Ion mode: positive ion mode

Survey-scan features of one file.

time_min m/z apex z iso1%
16.24 683.601 5.9e1 - -
16.24 716.684 5.6e1 - -
16.24 381.321 4.8e1 - -
16.24 688.495 4.7e1 - -
16.24 728.668 4.4e1 - -
16.24 424.369 1.4e2 - -
16.24 626.552 1.4e2 - -
16.24 658.609 1.2e2 - -
16.24 638.642 1.2e2 - -
16.24 449.378 1.2e2 - -
16.24 655.561 8.8e1 - -
16.24 411.353 8.7e1 - -
16.24 500.411 8.0e1 - -
16.24 402.290 5.3e1 - -
16.24 102.092 5.1e1 - -
16.24 651.541 5.1e1 - -
16.24 644.476 5.0e1 - -
16.24 149.026 4.8e1 - -
16.24 653.672 4.6e1 - -
16.25 633.598 1.2e2 - -
16.25 475.393 1.1e2 - -
16.25 670.596 1.1e2 - -
16.25 647.612 1.1e2 - -
16.25 633.144 1.0e2 - -
16.25 692.675 9.5e1 - -
16.25 575.419 8.5e1 - -
16.25 556.558 8.2e1 - -
16.25 448.372 8.2e1 - -
16.25 790.591 6.4e1 - -
16.25 678.245 3.8e1 - -
16.26 613.518 1.2e2 - -
16.26 377.298 9.7e1 - -
16.26 499.398 9.3e1 - -
16.26 682.609 9.1e1 - -
16.26 638.554 7.8e1 - -
16.26 651.644 7.7e1 - -
16.26 446.352 7.1e1 - -
16.26 700.544 6.9e1 - -
16.26 445.117 6.7e1 - -
16.26 355.291 5.8e1 - -
16.26 872.554 5.3e1 - -
16.26 612.168 5.1e1 - -
16.26 368.314 4.9e1 - -
16.27 445.322 1.5e2 - -
16.27 612.521 1.3e2 - -
16.27 645.602 9.7e1 - -
16.27 686.631 8.9e1 - -
16.27 728.553 6.3e1 - -
16.28 610.608 1.5e2 - -
16.28 533.476 1.5e2 - -
16.28 660.622 1.4e2 - -
16.28 503.412 1.2e2 - -
16.28 635.613 1.1e2 - -
16.28 674.638 1.1e2 - -
16.28 475.386 1.0e2 - -
16.28 627.550 9.6e1 - -
16.28 669.580 7.3e1 - -
16.28 610.180 3.9e1 - -
16.28 788.598 3.4e1 - -
16.29 466.426 1.5e2 - -
16.29 624.628 1.3e2 - -
16.29 477.406 1.3e2 - -
16.29 483.460 9.9e1 - -
16.29 501.399 9.7e1 - -
16.29 391.286 9.0e1 - -
16.29 338.344 5.9e1 - -
16.29 392.317 4.9e1 - -
16.29 395.333 4.1e1 - -
16.29 751.491 3.6e1 - -
16.30 575.518 1.5e2 - -
16.30 571.462 1.5e2 - -
16.30 662.635 1.4e2 - -
16.30 584.488 1.2e2 - -
16.30 599.506 1.1e2 - -
16.30 623.607 1.0e2 - -
16.30 690.665 9.4e1 - -
16.30 675.630 7.3e1 - -
16.30 394.334 7.1e1 - -
16.30 719.409 6.0e1 - -
16.30 365.289 5.9e1 - -
16.30 760.555 4.8e1 - -
16.30 406.340 4.6e1 - -
16.30 418.330 3.5e1 - -
16.30 727.613 6.7e1 - -
16.30 964.708 5.5e1 1 70
16.31 589.537 1.5e2 - -
16.31 481.441 1.2e2 - -
16.31 631.580 1.2e2 - -
16.31 357.260 1.0e2 - -
16.31 514.421 8.7e1 - -
16.31 419.330 5.4e1 - -
16.31 471.468 4.1e1 - -
16.31 417.314 3.8e1 - -
16.32 698.605 9.5e1 - -
16.32 439.389 9.3e1 - -
16.32 655.259 7.0e1 - -
16.32 429.306 6.5e1 - -
16.32 500.507 6.3e1 - -
16.32 964.684 5.6e1 - -
16.32 716.688 5.3e1 - -
16.32 969.639 4.9e1 - -
16.33 559.478 1.2e2 - -
16.33 502.426 1.1e2 - -
16.33 643.575 9.2e1 - -
16.33 499.390 9.0e1 - -
16.33 674.486 4.3e1 - -
16.33 782.667 3.6e1 - -
16.34 676.649 1.2e2 - -
16.34 490.430 1.2e2 - -
16.34 664.651 1.2e2 - -
16.34 503.422 1.2e2 - -
16.34 672.620 1.1e2 - -
16.34 668.588 9.5e1 - -
16.34 706.666 7.6e1 - -
16.34 434.365 7.0e1 - -
16.34 680.682 6.4e1 - -
16.34 102.076 4.7e1 - -
16.35 509.473 1.5e2 - -
16.35 547.480 1.5e2 - -
16.35 920.674 1.2e2 1 60
16.35 684.589 1.2e2 - -
16.35 451.392 1.1e2 - -
16.35 425.369 1.0e2 - -
16.35 925.619 9.5e1 1 67
16.35 426.395 8.4e1 - -
16.35 377.299 8.1e1 - -
16.35 469.354 7.7e1 - -
16.35 540.426 6.8e1 - -
16.35 355.298 6.8e1 - -
16.35 677.664 6.7e1 - -
16.35 471.359 6.4e1 - -
16.35 663.448 6.1e1 - -
16.35 714.547 6.0e1 - -
16.35 409.355 5.9e1 - -
16.35 665.666 5.7e1 - -
16.35 427.379 5.6e1 - -
16.35 431.332 4.7e1 - -
16.35 631.572 1.3e2 - -
16.35 335.277 1.2e2 - -
16.35 487.370 1.1e2 - -
16.35 411.359 8.3e1 - -
16.35 663.643 7.7e1 - -
16.35 527.528 7.6e1 - -
16.35 397.336 7.5e1 - -
16.35 669.567 6.8e1 - -
16.35 541.427 6.7e1 - -
16.35 415.304 6.5e1 - -
16.35 429.316 6.3e1 - -
16.35 392.308 5.9e1 - -
16.35 313.238 5.3e1 - -
16.35 747.554 5.3e1 - -
16.35 890.662 5.2e1 - -
16.35 679.667 4.8e1 - -
16.35 485.482 4.4e1 - -
16.36 612.535 1.4e2 - -
16.36 670.578 1.4e2 - -
16.36 654.582 1.1e2 - -
16.36 488.400 9.2e1 - -
16.36 380.322 9.1e1 - -
16.36 486.385 6.2e1 - -
16.36 718.696 5.7e1 - -
16.36 412.384 5.0e1 - -
16.37 453.403 9.4e1 - -
16.37 377.294 9.0e1 - -
16.37 644.483 6.6e1 - -
16.37 695.594 5.8e1 - -
16.38 533.471 1.4e2 - -
16.38 543.442 1.3e2 - -
16.38 881.596 1.2e2 1 61
16.38 527.421 1.2e2 - -
16.38 585.496 1.2e2 - -
16.38 545.464 1.2e2 - -
16.38 517.427 1.2e2 - -
16.38 647.604 1.0e2 - -
16.38 690.670 9.0e1 - -
16.38 677.646 8.0e1 - -
16.38 555.442 6.6e1 - -
16.38 514.523 5.3e1 - -
16.38 689.509 3.8e1 - -
16.39 468.444 1.4e2 - -
16.39 379.300 1.2e2 - -
16.39 698.615 1.0e2 - -
16.39 475.387 1.0e2 - -
16.39 657.562 9.8e1 - -
16.39 838.591 8.0e1 - -
16.39 457.349 6.7e1 - -
16.39 472.373 6.7e1 - -
16.39 853.552 6.3e1 - -
16.39 313.234 6.0e1 - -
16.39 528.546 5.8e1 - -
16.39 709.593 5.4e1 - -
16.39 667.679 3.7e1 - -
16.40 525.503 1.5e2 - -
16.40 624.627 1.5e2 - -
16.40 638.633 1.5e2 - -
16.40 662.630 1.4e2 - -
16.40 488.410 9.5e1 - -
16.40 443.331 8.9e1 - -
16.40 556.568 8.8e1 - -
16.40 499.502 6.2e1 - -
